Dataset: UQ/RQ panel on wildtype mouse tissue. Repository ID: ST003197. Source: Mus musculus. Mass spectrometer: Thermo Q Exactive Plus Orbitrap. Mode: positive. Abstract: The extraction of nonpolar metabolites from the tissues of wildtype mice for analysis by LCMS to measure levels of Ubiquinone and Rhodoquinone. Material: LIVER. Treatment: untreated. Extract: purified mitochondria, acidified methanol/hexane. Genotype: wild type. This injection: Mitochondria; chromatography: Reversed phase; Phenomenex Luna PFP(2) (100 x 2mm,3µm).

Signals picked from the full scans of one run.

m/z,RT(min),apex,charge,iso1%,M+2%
768.322,2.75,2.1e4,-,-,-
927.519,2.76,2.6e4,-,-,-
789.636,2.76,1.7e4,-,-,-
857.513,2.76,1.9e4,-,-,-
908.602,2.76,2.0e4,-,-,-
942.485,2.76,2.1e4,-,-,-
854.556,2.76,1.8e4,-,-,-
821.589,2.77,1.9e4,-,-,-
852.525,2.77,3.0e4,-,-,-
880.605,2.77,2.6e4,-,-,-
884.527,2.77,2.4e4,-,-,-
881.499,2.77,2.2e4,-,-,-
856.590,2.77,2.1e4,-,-,-
863.573,2.77,2.0e4,-,-,-
839.550,2.78,2.1e4,-,-,-
774.578,2.78,2.0e4,-,-,-
709.516,2.79,2.2e4,-,-,-
635.482,2.79,2.8e4,2,62,-
853.530,2.80,2.0e4,-,-,-
774.560,2.80,1.7e4,-,-,-
861.542,2.81,3.0e4,-,-,-
881.492,2.81,2.2e4,-,-,-
884.540,2.81,2.2e4,-,-,-
789.637,2.81,1.8e4,-,-,-
927.513,2.82,2.1e4,-,-,-
883.529,2.82,2.2e4,-,-,-
881.511,2.83,2.7e4,-,-,-
755.553,2.84,2.2e4,-,-,-
848.532,2.84,2.0e4,-,-,-
803.538,2.85,3.6e4,-,-,-
672.530,2.85,2.3e4,-,-,-
832.251,2.85,2.1e4,-,-,-
856.590,2.85,3.2e4,-,-,-
829.555,2.85,5.3e4,-,-,-
798.590,2.85,2.5e4,-,-,-
835.621,2.86,5.9e4,-,-,-
854.576,2.86,3.0e4,-,-,-
928.575,2.86,2.1e4,-,-,-
671.532,2.86,2.6e4,-,-,-
758.273,2.86,1.9e4,-,-,-
665.460,2.87,2.5e4,-,-,-
842.528,2.87,2.5e4,1,47,56
880.583,2.87,1.9e4,-,-,-
768.322,2.87,1.8e4,-,-,-
798.610,2.88,2.3e4,-,-,-
882.513,2.88,1.9e4,-,-,-
768.847,2.89,2.0e4,-,-,-
863.558,2.89,1.7e4,-,-,-
891.581,2.89,1.7e4,-,-,-
788.514,2.90,1.8e4,-,-,-
852.526,2.90,2.8e4,-,-,-
874.516,2.90,1.8e4,-,-,-
835.598,2.92,4.5e4,-,-,-
835.623,2.93,4.6e4,-,-,-
798.607,2.93,2.5e4,-,-,-
821.586,2.93,2.0e4,-,-,-
774.557,2.94,1.8e4,1,55,-
709.514,2.95,2.3e4,-,-,-
774.577,2.95,1.8e4,-,-,-
929.777,2.95,2.2e4,-,-,-
835.622,2.96,4.6e4,-,-,-
900.550,2.96,1.7e4,-,-,-
942.479,2.97,1.9e4,-,-,-
884.539,2.97,1.8e4,-,-,-
942.489,2.97,2.1e4,-,-,-
833.244,2.98,1.8e4,-,-,-
835.598,2.99,4.7e4,-,-,-
852.514,2.99,2.5e4,-,-,-
874.518,2.99,1.7e4,-,-,-
881.503,3.00,2.7e4,-,-,-
788.514,3.00,1.7e4,-,-,-
731.539,3.01,2.0e4,-,-,-
854.563,3.09,1.8e4,-,-,-
759.208,3.11,1.8e4,-,-,-
821.586,3.17,1.9e4,1,78,-
832.247,3.20,2.4e4,-,-,-
881.494,3.20,2.3e4,-,-,-
839.551,3.22,2.3e4,-,-,-
759.216,3.22,2.1e4,-,-,-
835.623,3.25,4.7e4,-,-,-
957.527,3.29,1.7e4,-,-,-
774.578,3.33,1.8e4,-,-,-
842.524,3.34,2.2e4,-,-,-
856.582,3.36,1.8e4,-,-,-
874.522,3.46,1.8e4,-,-,-
736.479,3.50,1.8e4,-,-,-
839.556,3.52,1.9e4,-,-,-
852.542,3.57,2.0e4,-,-,-
908.602,3.59,1.9e4,-,-,-
760.218,3.60,2.2e4,-,-,-
839.548,3.64,1.9e4,-,-,-
891.594,3.65,1.7e4,-,-,-
881.498,3.68,2.3e4,-,-,-
907.598,3.72,4.8e4,-,-,-
862.543,3.82,2.1e4,-,-,-
759.218,3.82,1.9e4,-,-,-
884.530,3.84,2.7e4,-,-,-
908.599,3.84,2.1e4,-,-,-
874.520,3.85,1.9e4,-,-,-
709.514,3.86,2.8e4,-,-,-
842.534,3.87,2.9e4,-,-,-
880.605,3.88,2.3e4,-,-,-
964.509,3.89,2.4e4,-,-,-
874.529,3.89,2.0e4,-,-,-
930.602,3.89,1.7e4,-,-,-
815.544,3.90,3.3e4,-,-,-
816.544,3.92,3.9e4,-,-,-
852.556,3.92,3.7e4,1,49,-
861.540,3.92,3.6e4,-,-,-
758.854,3.92,3.5e4,-,-,-
826.547,3.92,3.1e4,1,58,-
863.562,3.92,2.5e4,-,-,-
900.552,3.92,2.3e4,-,-,-
815.695,3.92,2.1e4,-,-,-
896.532,3.92,2.0e4,-,-,-
950.753,3.92,2.0e4,1,68,-
879.572,3.92,2.0e4,-,-,-
758.277,3.93,3.6e4,-,-,-
822.594,3.93,3.6e4,-,-,-
758.798,3.93,3.0e4,-,-,-
655.567,3.93,2.6e4,-,-,-
759.205,3.93,1.7e4,-,-,-
877.565,3.94,4.9e4,-,-,-
928.579,3.94,2.4e4,-,-,-
616.459,3.94,2.2e4,-,-,-
704.543,3.95,3.1e4,-,-,-
624.505,3.96,2.6e4,-,-,-
881.513,3.96,2.0e4,-,-,-
880.591,3.96,1.8e4,-,-,-
886.553,3.97,5.8e4,-,-,-
652.536,3.97,4.7e4,-,-,-
605.547,3.97,4.4e4,-,-,-
631.556,3.97,4.1e4,-,-,-
703.549,3.97,3.5e4,-,-,-
726.540,3.97,2.1e4,-,-,-
891.572,3.97,1.9e4,-,-,-
913.562,3.97,1.9e4,-,-,-
901.562,3.97,1.9e4,-,-,-
685.400,3.97,1.8e4,-,-,-
641.552,3.98,5.7e4,-,-,-
845.528,3.98,3.7e4,-,-,-
635.461,3.98,3.3e4,-,-,-
864.531,3.98,2.2e4,-,-,-
758.341,3.98,2.2e4,-,-,-
956.791,3.98,2.0e4,-,-,-
898.725,3.98,1.8e4,-,-,-
759.273,3.98,1.7e4,-,-,-
782.271,3.98,1.7e4,-,-,-
623.502,3.99,5.2e4,-,-,-
741.526,3.99,5.0e4,-,-,-
751.570,3.99,4.3e4,2,73,-
842.554,3.99,2.4e4,-,-,-
800.574,3.99,2.3e4,-,-,-
823.587,3.99,2.1e4,-,-,-
806.886,4.00,5.3e4,-,-,-
887.758,4.00,3.1e4,-,-,-
914.760,4.00,2.1e4,-,-,-
615.481,4.00,1.9e4,-,-,-
826.558,4.00,1.7e4,-,-,-
606.968,4.00,1.7e4,-,-,-
743.548,4.01,4.5e4,-,-,-
731.557,4.01,3.8e4,-,-,-
736.566,4.01,2.7e4,-,-,-
655.562,4.01,2.0e4,-,-,-
846.617,4.01,2.0e4,-,-,-
865.531,4.01,1.7e4,-,-,-
884.545,4.02,3.6e4,-,-,-
926.758,4.02,3.1e4,-,-,-
858.516,4.02,2.5e4,-,-,-
768.264,4.02,1.8e4,-,-,-
729.562,4.03,5.2e4,-,-,-
724.527,4.04,3.2e4,-,-,-
645.494,4.04,2.6e4,-,-,-
898.739,4.04,1.9e4,-,-,-
721.545,4.04,1.8e4,-,-,-
980.800,4.04,1.7e4,-,-,-
781.095,4.05,5.2e4,-,-,-
860.621,4.05,2.7e4,-,-,-
643.527,4.05,2.6e4,-,-,-
654.559,4.05,2.6e4,-,-,-
624.496,4.05,2.5e4,-,-,-
799.590,4.05,2.5e4,-,-,-
682.491,4.05,2.0e4,-,-,-
652.547,4.06,3.3e4,-,-,-
938.443,4.06,3.0e4,-,-,-
638.656,4.06,2.3e4,-,-,-
894.694,4.06,1.8e4,-,-,-
952.765,4.06,1.8e4,-,-,-
748.566,4.07,3.8e4,-,-,-
692.517,4.07,2.6e4,-,-,-
726.550,4.07,2.4e4,-,-,-
864.512,4.07,2.2e4,-,-,-
675.494,4.07,2.1e4,-,-,-
848.616,4.07,2.0e4,-,-,-
660.491,4.08,4.0e4,-,-,-
789.630,4.08,2.8e4,-,-,-
833.454,4.08,2.3e4,-,-,-
617.455,4.08,2.3e4,-,-,-
750.526,4.09,4.0e4,-,-,-
612.176,4.09,2.4e4,1,44,-
